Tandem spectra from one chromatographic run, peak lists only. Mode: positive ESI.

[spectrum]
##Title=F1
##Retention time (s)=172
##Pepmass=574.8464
Ion m/z,height
86.0979,10
126.0555,10
162.0411,8
163.0416,7
183.1449,15
195.1156,13
211.1417,19
212.1519,9
215.1415,30
312.1872,21
314.1825,21
314.6803,7
337.0981,14
338.1057,7
405.2673,7
409.2501,27
432.2420,10
469.7756,21
500.3025,7
518.3133,7
530.3071,10
574.8488,100

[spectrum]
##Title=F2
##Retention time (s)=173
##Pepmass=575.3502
Ion m/z,height
169.1308,12
178.1241,13
183.1495,15
201.0662,10
215.1375,20
242.1524,11
287.7857,12
312.1857,28
334.1891,11
337.1110,29
362.7165,19
363.2101,20
387.0625,15
405.2525,12
409.2433,44
431.2393,30
466.8878,21
469.7760,22
470.2620,15
502.2859,13
528.2947,12
575.3466,100

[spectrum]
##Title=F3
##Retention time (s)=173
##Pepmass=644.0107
Ion m/z,height
110.0728,11
163.0403,16
189.1099,9
255.0170,11
294.0388,10
304.0345,9
312.1893,20
333.2219,11
337.1019,13
408.0218,11
409.2474,11
442.5023,10
484.5603,11
504.5128,12
524.5801,11
539.0522,15
549.1206,11
600.5654,10
605.0875,11
621.2892,10
622.0417,11
644.0120,100

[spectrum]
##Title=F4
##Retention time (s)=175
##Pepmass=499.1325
Ion m/z,height
79.0580,7
106.0363,5
107.0561,5
123.0428,6
135.0423,4
137.0524,6
141.0911,4
145.0307,7
163.0383,100
164.0431,11
165.0486,5
201.0495,4
307.0526,5
319.0815,10
320.0863,6
322.0144,5
338.1112,5
375.2126,6
384.6870,5
415.0869,4
445.0999,5
460.1655,4

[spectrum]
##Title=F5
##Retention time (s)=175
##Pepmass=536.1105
Ion m/z,height
163.0385,100
165.0473,11
185.0161,22
221.0045,9
221.0850,12
237.0120,10
325.0686,13
337.1039,15
359.0533,9
360.0294,9
367.0269,10
377.0821,53
414.7121,9
429.0662,11
435.4191,9
447.1056,11
463.1536,16
477.1505,11
487.5453,10
493.1974,13
503.1524,12
533.7775,11

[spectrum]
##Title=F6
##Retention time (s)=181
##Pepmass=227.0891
Ion m/z,height
95.0495,9
105.0331,33
107.0479,6
139.1226,12
149.0573,11
163.0004,7
174.9822,7
176.0635,8
177.0159,7
179.0027,10
182.1163,11
184.9276,6
191.0971,8
200.9546,6
201.9905,8
204.9660,6
205.0970,9
210.0500,8
212.9732,6
215.0217,12
218.0823,8
227.0888,100

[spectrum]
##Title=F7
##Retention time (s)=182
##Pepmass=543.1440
Ion m/z,height
146.0545,7
165.0696,11
187.1493,8
190.0502,7
213.1251,11
257.0879,7
315.0840,8
337.1103,11
343.0753,9
360.1529,7
361.0908,7
402.1235,8
436.0282,9
437.1155,7
455.2677,7
470.6746,10
502.1033,8
507.2081,10
511.8222,7
516.8682,7
541.1362,10
543.1500,100

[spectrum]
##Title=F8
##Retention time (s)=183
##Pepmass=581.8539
Ion m/z,height
86.0952,12
98.0536,9
183.1494,15
191.1053,9
195.1141,9
211.1427,14
252.1677,11
312.1927,14
337.1048,10
338.1066,9
369.7132,10
444.0086,15
465.0950,12
493.0731,9
521.9671,10
524.3563,12
525.8146,14
549.0054,10
557.2251,8
558.5186,8
579.2778,9
581.8584,100

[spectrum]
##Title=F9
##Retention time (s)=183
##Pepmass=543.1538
Ion m/z,height
85.0274,22
123.0461,28
149.0594,43
163.0439,24
167.0815,31
198.1834,26
207.1283,29
230.0128,38
254.0323,25
270.0203,23
320.9344,26
337.1004,100
343.0716,31
378.0958,31
382.9236,27
421.0676,23
427.0841,30
433.1559,25
450.0952,25
487.5506,25
505.1757,32
541.6533,30

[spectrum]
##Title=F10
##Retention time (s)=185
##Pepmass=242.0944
Ion m/z,height
100.9898,8
122.0345,13
137.0621,52
138.0613,7
151.0412,8
155.0000,7
160.9951,14
171.1728,12
178.9999,14
179.0735,8
183.0886,7
189.0686,9
197.0106,24
197.0988,9
198.0756,8
215.0234,17
224.0286,10
231.1242,9
232.0962,9
237.1370,8
239.0197,7
242.0927,100

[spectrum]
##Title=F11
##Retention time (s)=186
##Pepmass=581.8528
Ion m/z,height
98.0576,12
153.1042,8
163.0379,28
195.1140,9
197.0148,11
210.0315,13
211.1416,12
215.1368,11
276.9351,9
312.1901,11
337.1024,12
403.2459,12
426.7852,9
509.2672,8
525.3070,11
525.8096,24
541.1326,10
542.6350,9
544.3265,13
545.3274,9
579.1017,13
581.8562,100

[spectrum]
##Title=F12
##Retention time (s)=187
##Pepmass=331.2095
Ion m/z,height
105.0330,6
149.0246,4
149.0591,100
150.0614,5
280.9870,2
329.1946,12
331.2081,63

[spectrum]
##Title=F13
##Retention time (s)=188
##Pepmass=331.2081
Ion m/z,height
149.0595,100
150.0622,6
163.0393,2
329.1902,4
331.2088,60

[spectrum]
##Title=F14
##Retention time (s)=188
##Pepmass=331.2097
Ion m/z,height
105.0329,5
149.0590,100
150.0618,9
163.0419,4
329.1916,11
331.2094,63

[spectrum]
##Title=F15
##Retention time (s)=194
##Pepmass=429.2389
Ion m/z,height
84.9590,5
86.0964,10
97.9920,8
117.9995,5
129.0648,7
137.0580,15
158.0095,7
169.1328,11
182.9898,6
218.8913,5
227.9884,5
251.1682,30
264.1606,6
281.1866,23
329.1040,6
341.9899,5
352.1942,8
390.3276,7
407.0593,15
417.0914,7
427.3078,10
429.2367,100

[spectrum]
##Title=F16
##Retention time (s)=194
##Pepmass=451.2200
Ion m/z,height
130.9994,10
149.0172,8
162.0530,11
163.9870,9
199.1821,10
225.0797,7
237.0371,10
250.9533,8
277.1495,8
292.9106,8
306.1618,8
318.0577,9
318.1487,7
328.0529,7
329.1239,9
348.1115,10
368.1304,8
378.7348,10
387.2136,8
442.2849,9
442.8249,10
451.2194,100

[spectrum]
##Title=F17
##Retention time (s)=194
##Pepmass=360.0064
Ion m/z,height
84.0435,8
105.0240,15
106.0246,7
110.9795,7
115.9572,8
137.0185,8
161.0574,9
163.0739,100
164.0808,9
166.0589,9
173.1339,7
179.0855,8
187.1476,8
206.9744,11
274.0277,7
274.7435,9
295.0591,11
299.0124,8
309.1936,8
313.9377,9
317.1460,9
343.1521,8

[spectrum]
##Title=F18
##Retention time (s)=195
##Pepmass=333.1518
Ion m/z,height
84.0805,2
105.0376,13
149.0590,100
150.0637,14
208.0998,2
209.0757,2
291.1215,2
315.1263,3

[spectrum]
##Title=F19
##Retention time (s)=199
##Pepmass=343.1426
Ion m/z,height
91.0535,6
105.0326,22
106.0373,10
151.0484,5
154.9973,4
163.0750,100
164.0757,11
165.0456,5
168.0449,5
175.0906,6
187.0705,4
207.0299,4
209.1271,4
236.1476,5
243.0072,4
260.9677,6
264.0543,4
283.1259,4
284.0835,4
319.6751,4
323.9852,4
334.1129,5

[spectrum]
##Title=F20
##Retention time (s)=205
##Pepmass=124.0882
Ion m/z,height
91.9583,5
97.0658,6
113.9653,3
119.0119,5
121.9570,3
124.0855,100

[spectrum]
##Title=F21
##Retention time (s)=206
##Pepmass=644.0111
Ion m/z,height
110.0715,8
149.0564,10
192.9611,7
208.8714,7
218.0033,7
282.0810,10
315.1284,13
320.0457,7
337.1027,9
363.9341,9
365.1475,7
391.2326,7
409.0393,7
431.2462,7
459.2238,9
492.1651,8
544.1147,7
576.0872,7
602.0189,10
602.5432,10
640.9956,14
644.0118,100

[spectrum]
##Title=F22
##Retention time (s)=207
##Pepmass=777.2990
Ion m/z,height
107.0484,6
163.0380,6
207.0680,5
250.9192,5
318.9240,5
337.1223,5
415.2536,5
421.0243,5
446.8381,7
447.1405,6
448.1575,6
463.0970,5
463.1801,100
464.1859,50
465.1866,14
529.0784,5
570.3988,6
609.1701,6
644.0070,5
717.7676,5
730.9911,5
761.1511,5

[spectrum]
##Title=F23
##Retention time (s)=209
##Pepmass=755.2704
Ion m/z,height
168.0410,11
207.0650,9
287.0376,9
303.0107,10
337.1034,100
338.1213,23
339.0878,8
370.1904,12
413.1669,15
437.0929,9
439.2570,12
468.0644,8
488.1643,9
538.1469,10
556.5798,12
609.3282,9
634.3192,9
680.1745,14
685.4208,8
711.4802,9
728.2850,8
752.3500,10

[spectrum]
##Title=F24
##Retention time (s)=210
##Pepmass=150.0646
Ion m/z,height
88.0773,7
105.0333,100
106.0359,24
122.0209,14
128.0242,11
131.9346,26
136.0184,9
139.9935,9

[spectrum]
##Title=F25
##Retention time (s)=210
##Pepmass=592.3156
Ion m/z,height
127.0589,10
198.1153,10
199.9230,11
225.1308,10
260.0623,9
272.0830,12
317.6730,10
337.1062,11
340.2175,10
343.1636,100
344.1719,39
372.9801,11
402.3137,10
415.4924,9
434.1439,10
466.2489,12
467.2359,20
478.4656,10
494.0897,10
564.5337,10
589.2780,9
589.3359,10

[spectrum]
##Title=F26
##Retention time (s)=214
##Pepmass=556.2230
Ion m/z,height
180.1002,100
182.9977,8
228.1260,8
252.8567,8
260.1134,10
284.9917,7
290.9977,8
301.1565,58
302.1591,28
303.1621,20
324.9329,11
335.0333,10
368.0721,8
370.8856,10
371.0789,8
380.1368,8
415.1332,9
424.9178,9
473.2107,8
477.0790,8
492.1379,8
499.2852,11

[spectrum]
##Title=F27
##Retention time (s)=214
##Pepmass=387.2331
Ion m/z,height
95.0842,7
100.0479,11
179.0031,14
183.1178,8
187.0950,7
213.1140,7
215.0221,15
222.0029,7
240.0340,10
261.0388,9
269.0654,7
289.1012,9
295.0524,7
303.0250,8
318.0025,7
330.9940,8
341.0000,10
354.9335,8
362.1055,7
382.9030,8
385.1212,9
387.2344,100

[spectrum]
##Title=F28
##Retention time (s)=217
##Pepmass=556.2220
Ion m/z,height
121.0892,6
124.0796,6
155.0867,6
160.0726,5
180.1021,100
185.0970,5
199.0374,6
244.1109,5
301.0813,6
301.1532,57
302.1543,14
303.1671,53
337.1085,7
358.8840,5
365.1270,5
372.9529,6
433.1579,5
436.3582,4
464.4529,5
508.2685,7
509.0065,5
551.1234,5

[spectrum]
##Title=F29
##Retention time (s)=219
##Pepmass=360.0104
Ion m/z,height
105.0366,8
133.1017,6
157.0814,7
163.0728,100
163.1159,8
164.0842,13
178.9999,6
201.0823,7
220.9641,8
221.1180,9
236.9389,9
256.9369,7
297.1202,16
315.1314,6
316.0663,8
316.1471,7
325.1433,6
331.0318,8
336.1009,9
341.1997,8
343.1653,10
345.8143,7

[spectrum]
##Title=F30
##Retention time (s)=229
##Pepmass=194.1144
Ion m/z,height
84.9597,55
84.9885,34
105.0297,53
121.1023,57
131.0026,100
135.0375,40
141.9778,62
143.0163,60
153.0716,68
158.0744,47
170.9728,49
189.0610,94

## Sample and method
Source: Homo sapiens
MS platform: impact
Preparation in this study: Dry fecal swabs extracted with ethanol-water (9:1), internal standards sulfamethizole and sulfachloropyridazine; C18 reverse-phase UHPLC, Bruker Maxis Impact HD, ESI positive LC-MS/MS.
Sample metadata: method: C18 reverse phase, ESI positive, Maxis Impact HD; extract: ethanol-water (9:1); clinical group: healthy; material: feces; time: day 24
Data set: Malawi Legume Study
Keywords: Stool, metabolomics
MassIVE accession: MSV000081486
